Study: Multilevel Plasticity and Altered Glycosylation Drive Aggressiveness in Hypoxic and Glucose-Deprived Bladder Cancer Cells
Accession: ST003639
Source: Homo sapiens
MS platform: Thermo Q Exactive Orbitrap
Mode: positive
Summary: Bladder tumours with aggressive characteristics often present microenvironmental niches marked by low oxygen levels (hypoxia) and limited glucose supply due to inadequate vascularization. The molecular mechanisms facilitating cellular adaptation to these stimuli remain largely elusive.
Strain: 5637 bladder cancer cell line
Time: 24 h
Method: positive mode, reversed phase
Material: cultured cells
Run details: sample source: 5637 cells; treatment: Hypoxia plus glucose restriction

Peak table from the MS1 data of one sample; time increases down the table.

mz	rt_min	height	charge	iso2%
130.1672	14.28	1.0e5	-	-
174.1200	14.28	5.4e4	-	-
117.0913	14.28	5.3e4	-	-
174.0662	14.28	5.0e4	-	-
610.5581	14.30	1.4e5	-	-
772.6144	14.30	8.6e4	-	-
560.5478	14.30	7.0e4	-	-
522.4788	14.30	5.6e4	-	-
500.4254	14.30	5.3e4	-	-
115.0757	14.30	5.2e4	-	-
603.5144	14.30	5.0e4	-	-
566.5419	14.32	9.4e4	-	-
150.0433	14.32	5.8e4	-	-
214.1261	14.32	4.7e4	-	-
199.1301	14.32	4.7e4	-	-
114.0848	14.35	8.1e4	-	-
567.4583	14.35	5.5e4	-	-
646.5564	14.35	4.8e4	-	-
190.1224	14.35	4.8e4	-	-
101.0795	14.35	4.6e4	-	-
138.0910	14.35	4.2e4	-	-
549.5609	14.37	7.9e4	-	-
90.0749	14.37	6.5e4	-	-
483.4748	14.37	6.2e4	-	-
130.1541	14.37	4.7e4	-	-
532.4876	14.39	5.6e4	-	-
832.2376	14.41	1.2e5	-	-
150.0484	14.41	9.0e4	-	-
579.4585	14.41	6.2e4	-	-
591.5142	14.41	6.0e4	-	-
223.0964	14.41	5.7e4	-	-
174.1890	14.41	5.6e4	-	-
130.1682	14.44	8.5e4	-	-
114.0990	14.44	7.3e4	-	-
684.5593	14.44	7.0e4	-	-
766.5718	14.44	6.6e4	-	-
124.0760	14.44	5.8e4	-	-
587.5614	14.44	5.7e4	-	-
566.5864	14.44	5.6e4	-	-
206.1176	14.44	5.2e4	-	-
242.2840	14.44	5.0e4	-	-
166.0487	14.44	4.8e4	-	-
633.5431	14.46	6.0e4	-	-
607.5304	14.46	5.8e4	-	-
282.2215	14.46	5.6e4	-	-
317.1148	14.46	4.8e4	-	-
137.0595	14.46	4.7e4	-	-
136.0044	14.48	1.8e5	-	-
174.0907	14.48	6.4e4	-	-
157.0834	14.48	5.1e4	-	-
114.1241	14.48	5.0e4	-	-
168.1384	14.48	5.0e4	-	-
617.5306	14.48	4.8e4	-	-
86.0607	14.50	5.3e4	-	-
775.6026	14.50	4.1e4	-	-
150.0434	14.52	5.8e4	-	-
174.1356	14.52	5.8e4	-	-
616.5123	14.52	5.7e4	-	-
159.1573	14.52	5.7e4	-	-
125.0599	14.52	5.5e4	-	-
302.1443	14.52	5.3e4	-	-
150.0311	14.52	5.1e4	-	-
546.5322	14.52	4.9e4	-	-
164.1071	14.55	6.6e4	-	-
516.4563	14.55	6.5e4	-	-
84.5089	14.55	6.2e4	-	-
90.0920	14.55	5.3e4	-	-
172.1155	14.55	5.1e4	-	-
578.5862	14.57	6.2e4	-	-
214.1261	14.57	5.7e4	-	-
91.0548	14.57	5.5e4	-	-
615.5142	14.57	4.8e4	-	-
136.0325	14.59	1.1e5	-	-
552.4846	14.59	5.9e4	-	-
560.5475	14.59	5.7e4	-	-
285.1672	14.59	5.4e4	-	-
486.4098	14.61	6.2e4	-	-
460.3938	14.61	5.4e4	-	-
101.0795	14.61	4.9e4	-	-
573.5612	14.64	8.2e4	-	-
174.0913	14.64	6.9e4	-	-
536.5185	14.64	4.3e4	-	-
206.1175	14.64	4.0e4	-	-
488.3945	14.66	6.6e4	-	-
138.0910	14.66	4.0e4	-	-
562.5576	14.68	4.8e4	-	-
524.5182	14.68	4.7e4	-	-
611.5607	14.68	4.5e4	-	-
115.0757	14.70	4.4e4	-	-
86.0607	14.70	4.2e4	-	-
600.5720	14.73	5.4e4	-	-
644.5416	14.73	5.1e4	-	-
585.5452	14.73	5.0e4	-	-
495.4754	14.73	4.8e4	-	-
531.4583	14.75	5.7e4	-	-
171.0991	14.75	5.3e4	-	-
536.5483	14.77	5.1e4	-	-
139.0611	14.77	5.1e4	-	-
199.1694	14.77	4.8e4	-	-
124.0760	14.77	4.8e4	-	-
